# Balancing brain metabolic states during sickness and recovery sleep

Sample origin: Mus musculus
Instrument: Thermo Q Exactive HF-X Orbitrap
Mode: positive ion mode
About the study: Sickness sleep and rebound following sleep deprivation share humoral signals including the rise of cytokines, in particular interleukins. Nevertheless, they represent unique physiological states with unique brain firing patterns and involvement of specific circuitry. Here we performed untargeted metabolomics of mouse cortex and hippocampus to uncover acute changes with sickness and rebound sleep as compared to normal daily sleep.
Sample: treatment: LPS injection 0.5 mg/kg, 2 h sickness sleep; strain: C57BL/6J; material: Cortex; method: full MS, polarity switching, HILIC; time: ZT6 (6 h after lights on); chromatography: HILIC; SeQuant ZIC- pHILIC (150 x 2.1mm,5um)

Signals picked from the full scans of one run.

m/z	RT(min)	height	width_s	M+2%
176.952	14.53	7.1e5	18	-
212.069	14.53	3.2e5	18	-
902.794	14.53	3.0e5	69	-
352.880	14.53	2.9e5	18	-
193.976	14.53	2.8e5	26	-
122.081	14.55	2.7e6	10	-
114.066	14.57	4.3e6	10	-
198.953	14.57	3.6e6	38	-
176.951	14.60	4.4e5	4	-
194.019	14.60	2.8e5	7	-
98.984	14.62	1.5e6	12	-
352.922	14.62	4.7e5	40	-
194.084	14.64	4.1e6	4	-
128.107	14.64	1.7e6	143	-
135.101	14.66	3.3e6	18	-
176.967	14.66	7.9e5	39	-
104.070	14.70	5.1e6	9	-
124.097	14.70	2.4e6	70	-
176.990	14.72	7.3e5	15	-
122.081	14.77	2.7e6	17	-
728.805	14.77	9.2e5	109	-
176.952	14.79	7.0e5	7	-
217.107	14.81	2.7e6	297	-
904.768	14.81	8.2e5	107	-
158.960	14.85	3.6e6	80	-
130.050	14.85	2.6e6	10	-
98.984	14.85	1.4e6	7	-
212.119	14.85	3.2e5	7	-
352.987	14.85	3.0e5	7	-
176.967	14.87	8.0e5	19	-
176.990	14.87	7.3e5	6	-
132.102	14.89	2.3e6	8	-
352.950	14.92	3.4e5	38	-
130.050	14.96	3.0e6	6	-
98.984	14.98	1.3e6	9	-
176.989	14.98	6.7e5	11	-
176.951	14.98	4.6e5	6	-
411.917	14.98	3.9e5	121	-
193.993	15.00	3.1e5	30	-
124.087	15.02	1.4e6	7	-
194.084	15.04	4.2e6	35	-
132.102	15.04	2.5e6	13	-
552.843	15.04	2.1e6	111	-
212.090	15.04	5.3e5	10	-
352.924	15.04	4.6e5	10	-
176.975	15.05	8.1e5	63	-
212.100	15.05	4.2e5	31	-
176.977	15.09	6.1e5	16	-
254.948	15.09	4.3e5	198	-
135.101	15.11	3.0e6	90	-
212.089	15.13	4.1e5	37	-
124.087	15.15	1.4e6	13	-
176.974	15.15	7.2e5	21	-
212.070	15.15	3.2e5	20	-
193.992	15.15	3.0e5	31	-
130.050	15.19	2.8e6	16	-
176.966	15.19	8.6e5	24	-
196.002	15.19	5.2e5	50	-
352.921	15.19	4.7e5	25	-
114.066	15.20	4.0e6	13	-
98.984	15.20	1.3e6	10	-
176.990	15.20	7.0e5	4	-
122.081	15.24	2.9e6	48	-
171.112	15.26	2.8e6	36	-
124.087	15.32	1.4e6	12	-
124.097	15.34	2.3e6	18	-
176.966	15.37	6.7e5	18	-
199.987	15.39	1.9e6	36	-
176.951	15.39	5.5e5	9	-
98.984	15.41	1.2e6	12	-
176.989	15.41	6.4e5	10	-
176.952	15.47	6.5e5	19	-
212.101	15.47	4.3e5	41	-
212.070	15.49	3.4e5	8	-
352.881	15.49	2.8e5	38	-
271.974	15.50	2.8e5	114	-
194.084	15.52	4.4e6	15	-
176.974	15.52	6.5e5	17	-
176.990	15.54	6.2e5	5	-
214.927	15.54	5.4e5	82	-
352.924	15.54	4.1e5	12	-
212.090	15.54	4.1e5	19	-
130.050	15.56	2.7e6	25	-
86.060	15.56	1.2e6	87	-
394.890	15.58	9.3e5	112	-
352.922	15.58	4.2e5	26	-
124.087	15.62	1.2e6	6	-
176.953	15.64	4.4e5	18	-
212.121	15.64	2.7e5	23	-
236.937	15.65	2.9e5	164	-
176.966	15.69	7.7e5	16	-
212.089	15.69	4.4e5	28	-
119.085	15.69	3.0e5	89	-
193.992	15.69	3.0e5	32	-
726.844	15.71	1.3e6	10	-
902.808	15.71	5.1e5	10	-
104.070	15.73	4.9e6	14	-
550.880	15.73	4.3e6	9	3
194.084	15.73	3.9e6	15	-
574.825	15.73	4.5e5	10	-
416.872	15.73	3.2e5	8	-
750.787	15.73	3.2e5	9	-
122.081	15.75	2.8e6	28	-
132.102	15.75	2.7e6	56	-
748.825	15.75	1.2e6	7	-
924.789	15.75	5.5e5	6	-
212.070	15.75	2.9e5	7	-
572.861	15.77	3.5e6	7	-
946.771	15.77	4.1e5	5	-
596.807	15.77	3.0e5	6	-
594.843	15.79	2.7e6	7	-
770.807	15.79	1.1e6	6	-
792.789	15.79	1.0e6	5	-
202.924	15.79	3.7e5	24	-
418.880	15.80	4.6e6	7	-
440.862	15.80	3.7e6	6	-
616.825	15.80	2.1e6	6	-
638.807	15.80	1.7e6	6	-
814.771	15.80	7.1e5	6	-
836.753	15.80	5.4e5	5	-
858.735	15.80	4.0e5	5	-
114.066	15.82	3.9e6	19	-
462.843	15.82	3.1e6	7	-
124.087	15.82	1.4e6	94	-
660.789	15.82	1.3e6	6	-
682.771	15.82	1.2e6	6	-
261.961	15.82	1.1e6	21	-
766.753	15.82	5.5e5	5	-
880.717	15.82	5.5e5	5	-
704.753	15.82	4.8e5	6	-
630.808	15.82	4.6e5	8	-
902.698	15.82	3.5e5	5	-
239.979	15.82	3.0e5	24	-
283.943	15.82	3.0e5	20	-
264.898	15.84	5.7e6	19	-
484.825	15.84	1.3e6	7	-
546.826	15.84	8.3e5	7	-
506.807	15.84	6.2e5	8	-
590.790	15.84	5.6e5	8	-
568.808	15.84	4.2e5	8	-
652.790	15.84	3.4e5	6	-
282.909	15.84	3.4e5	19	-
788.735	15.84	3.3e5	5	-
612.771	15.84	3.2e5	8	-
714.790	15.84	3.1e5	7	-
674.772	15.84	3.1e5	6	-
326.898	15.84	2.9e5	19	-
286.880	15.86	3.7e6	19	-
348.880	15.86	6.4e5	18	-
370.862	15.86	6.4e5	18	-
326.872	15.88	2.6e6	18	-
410.880	15.88	6.5e5	18	-
476.826	15.88	3.7e5	16	-
706.791	15.88	3.5e5	9	-
696.753	15.88	3.4e5	8	-
768.791	15.88	3.3e5	15	-
432.862	15.88	3.3e5	17	-
758.754	15.88	2.7e5	6	-
392.844	15.90	2.0e6	18	-
432.836	15.90	1.2e6	17	-
494.862	15.90	6.5e5	18	-
666.772	15.90	6.1e5	15	-
560.808	15.90	6.0e5	16	-
578.845	15.90	5.4e5	17	-
644.790	15.90	4.9e5	15	-
538.826	15.90	4.8e5	15	-
498.808	15.90	4.6e5	16	-
688.754	15.90	4.6e5	13	-
684.809	15.90	4.5e5	17	-
516.844	15.90	4.2e5	16	-
582.790	15.90	4.1e5	16	-
454.844	15.90	4.0e5	16	-
604.772	15.90	3.9e5	13	-
538.800	15.90	3.4e5	17	-
622.808	15.90	3.3e5	13	-
662.827	15.90	3.3e5	13	-
600.826	15.90	3.2e5	9	-
516.819	15.90	2.9e5	16	-
790.773	15.92	3.1e5	13	-
750.754	15.92	2.8e5	13	-
128.950	15.94	6.5e5	11	-
128.964	15.94	5.3e5	7	-
435.854	15.95	4.6e5	9	-
738.809	15.95	3.7e5	10	-
689.827	15.95	3.3e5	12	-
685.827	15.95	3.0e5	10	-
234.076	15.97	2.3e6	23	-
442.900	15.97	4.8e5	11	-
800.810	15.97	4.5e5	11	-
601.845	15.97	4.2e5	10	-
393.863	15.97	3.5e5	9	-
147.998	15.97	3.3e5	12	-
884.792	15.97	3.0e5	9	-
643.836	15.97	3.0e5	11	-
274.935	15.99	3.1e6	10	-
296.917	15.99	2.5e6	11	-
105.042	15.99	2.3e6	12	-
208.938	15.99	2.2e6	10	-
106.971	15.99	2.1e6	12	-
358.917	15.99	1.6e6	11	-
212.935	15.99	1.4e6	12	-
530.827	15.99	6.9e5	12	-
212.032	15.99	4.3e5	12	-
590.854	15.99	4.0e5	9	-
720.774	15.99	3.0e5	11	-
705.837	15.99	2.8e5	10	-
380.873	16.01	5.8e6	12	-
446.845	16.01	5.2e6	12	-
486.837	16.01	2.8e6	12	-
318.899	16.01	2.7e6	13	-
552.809	16.01	2.3e6	12	-
380.899	16.01	1.6e6	12	-
424.863	16.01	1.3e6	11	-
526.882	16.01	1.2e6	13	-
592.801	16.01	1.0e6	12	-
402.881	16.01	1.0e6	13	-
252.928	16.01	9.6e5	11	-
632.845	16.01	9.0e5	12	-
486.863	16.01	8.4e5	12	-
548.864	16.01	8.2e5	12	-
658.773	16.01	7.7e5	12	-
508.845	16.01	7.2e5	11	-
570.845	16.01	7.0e5	12	-
464.881	16.01	6.6e5	12	-
654.827	16.01	6.2e5	12	-
636.791	16.01	5.7e5	12	-
621.854	16.01	5.6e5	10	-
716.827	16.01	5.5e5	12	-
614.809	16.01	5.5e5	11	-
610.864	16.01	5.4e5	11	-
592.827	16.01	5.2e5	12	-
676.809	16.01	4.4e5	12	-
700.818	16.01	4.4e5	12	-
698.791	16.01	4.3e5	11	-
358.891	16.01	4.3e5	13	-
647.836	16.01	4.2e5	11	-
579.863	16.01	3.8e5	10	-
663.845	16.01	3.8e5	11	-
694.846	16.01	3.6e5	12	-
472.827	16.01	3.6e5	12	-
198.956	16.01	3.6e5	6	-
742.809	16.01	3.5e5	11	-
698.765	16.01	3.5e5	11	-
157.083	16.01	3.4e5	13	-
314.902	16.01	3.3e5	12	-
758.818	16.01	3.3e5	10	-
769.809	16.01	3.0e5	8	-
822.791	16.01	3.0e5	9	-
466.841	16.01	3.0e5	12	-
413.859	16.01	2.9e5	10	-
674.836	16.03	4.1e5	9	-
581.836	16.03	2.7e5	9	-
128.956	16.05	9.1e5	11	-
86.908	16.07	2.9e5	10	-
78.955	16.09	4.4e6	4	-
502.811	16.09	6.6e5	6	-
568.783	16.09	5.5e5	6	-
128.942	16.09	3.5e5	10	-
608.775	16.09	3.1e5	4	-
160.901	16.10	3.3e6	3	-
290.883	16.10	2.8e6	7	-
356.855	16.10	2.0e6	7	-
396.847	16.10	1.5e6	6	-
462.819	16.10	9.2e5	7	-
84.911	16.10	6.6e5	11	-
342.846	16.10	5.8e5	7	-
334.873	16.10	5.5e5	7	-
408.818	16.10	5.0e5	7	-
448.810	16.10	3.3e5	6	-
542.856	16.10	3.1e5	6	-
396.873	16.10	3.0e5	7	-
184.920	16.12	5.0e6	8	-
250.891	16.12	3.9e6	7	-
132.102	16.12	2.4e6	35	-
280.872	16.12	1.5e6	7	-
302.854	16.12	8.8e5	6	-
412.821	16.12	6.3e5	6	-
478.793	16.12	5.5e5	5	-
312.891	16.12	5.2e5	7	-
290.909	16.12	4.2e5	7	-
224.912	16.12	3.8e5	7	-
186.918	16.12	3.4e5	7	-
228.909	16.12	2.8e5	8	-
518.786	16.12	2.7e5	5	-
94.929	16.14	5.8e6	3	-
114.066	16.14	4.3e6	10	-
266.865	16.14	2.8e6	6	-
258.890	16.14	2.2e6	7	-
146.925	16.14	2.1e6	7	-
306.857	16.14	1.6e6	5	-
372.829	16.14	1.0e6	6	-
318.828	16.14	6.9e5	6	-
80.954	16.14	6.3e5	9	-
358.820	16.14	4.4e5	5	-
424.792	16.14	4.3e5	5	-
494.767	16.14	4.1e5	5	-
328.865	16.14	3.9e5	5	-
268.863	16.14	3.7e5	5	-
145.931	16.14	3.5e5	6	-
350.847	16.14	2.9e5	5	-
308.855	16.14	2.9e5	5	-
236.908	16.16	3.8e6	8	-
200.893	16.16	3.4e6	7	-
322.831	16.16	1.4e6	5	-
296.846	16.16	1.2e6	6	-
122.945	16.16	9.8e5	9	-
388.803	16.16	9.4e5	5	-
404.777	16.16	8.1e5	6	-
428.795	16.16	5.8e5	5	-
444.769	16.16	5.6e5	5	-
374.794	16.16	4.0e5	5	-
202.892	16.16	4.0e5	7	-
306.883	16.16	3.5e5	7	-
366.821	16.16	3.2e5	5	-
440.766	16.16	3.0e5	5	-
282.839	16.18	2.7e6	7	-
274.864	16.18	2.1e6	8	-
338.805	16.18	1.2e6	6	-
334.802	16.18	5.4e5	7	-
284.837	16.18	4.6e5	7	-
344.839	16.18	3.5e5	7	-
390.768	16.18	3.2e5	6	-
382.795	16.18	3.2e5	7	-
526.715	16.18	3.1e5	5	-
238.907	16.18	3.0e5	8	-
606.751	16.18	2.9e5	5	-
276.862	16.18	2.8e5	7	-
460.743	16.18	2.7e5	5	-
216.867	16.20	3.2e6	9	-
312.820	16.20	1.1e6	8	-
420.750	16.20	6.9e5	7	-
218.865	16.20	6.0e5	8	-
146.165	16.20	5.0e5	43	-
298.813	16.22	3.0e6	9	-
300.811	16.22	7.9e5	9	-
322.857	16.22	6.6e5	8	-
350.775	16.22	5.7e5	8	-
360.813	16.22	4.9e5	9	-
232.040	16.22	4.2e5	21	-
398.769	16.22	4.0e5	9	-
260.857	16.22	4.0e5	9	-
354.779	16.24	1.2e6	8	-
436.724	16.24	8.3e5	8	-
622.725	16.24	4.7e5	8	-
356.777	16.24	4.4e5	9	-
176.894	16.24	3.9e5	6	-
492.691	16.24	3.9e5	9	-
438.722	16.24	3.8e5	12	-
574.636	16.24	3.2e5	11	-
494.689	16.24	2.8e5	6	-
522.769	16.24	2.7e5	9	-
79.989	16.25	4.7e6	10	8
422.813	16.25	2.8e5	10	-
124.097	16.27	2.3e6	79	-
276.831	16.27	1.4e6	10	-
180.871	16.27	1.0e6	11	-
254.880	16.27	9.9e5	24	-
140.917	16.27	9.1e5	11	-
234.839	16.27	8.7e5	12	-
94.932	16.27	2.9e5	6	-
232.841	16.29	3.5e6	10	-
338.831	16.29	2.8e6	11	29
370.753	16.29	2.4e6	11	-
438.787	16.29	1.1e6	11	-
372.751	16.29	1.0e6	11	-
414.742	16.29	9.0e5	11	-
94.931	16.29	5.7e5	6	-
508.665	16.29	5.4e5	10	-
378.785	16.29	5.4e5	12	-
368.748	16.29	4.4e5	16	-
94.931	16.29	4.2e5	8	-
440.785	16.29	4.1e5	11	-
98.926	16.29	3.3e5	11	-
510.662	16.29	3.2e5	11	-
416.741	16.29	3.2e5	11	-
776.610	16.29	3.2e5	6	-
318.783	16.29	3.0e5	11	-
376.787	16.31	1.7e6	11	-
452.698	16.31	1.4e6	11	-
238.875	16.31	1.0e6	11	-
638.699	16.31	9.9e5	11	-
390.794	16.31	7.8e5	17	-
476.743	16.31	7.7e5	11	-
538.743	16.31	6.9e5	10	-
576.699	16.31	6.3e5	10	46
640.697	16.31	5.3e5	11	-
676.655	16.31	5.3e5	11	79
198.922	16.31	4.9e5	17	-
590.610	16.31	4.8e5	12	-
514.699	16.31	4.7e5	11	-
552.654	16.31	4.4e5	9	-
278.829	16.31	4.0e5	10	-
478.741	16.31	3.6e5	12	-
592.608	16.31	3.3e5	11	-
614.655	16.31	3.2e5	9	-
243.980	16.33	1.0e6	18	-
454.696	16.33	6.7e5	12	-
738.655	16.33	3.1e5	10	-
79.990	16.35	4.5e6	7	-
277.094	16.35	4.1e5	28	-
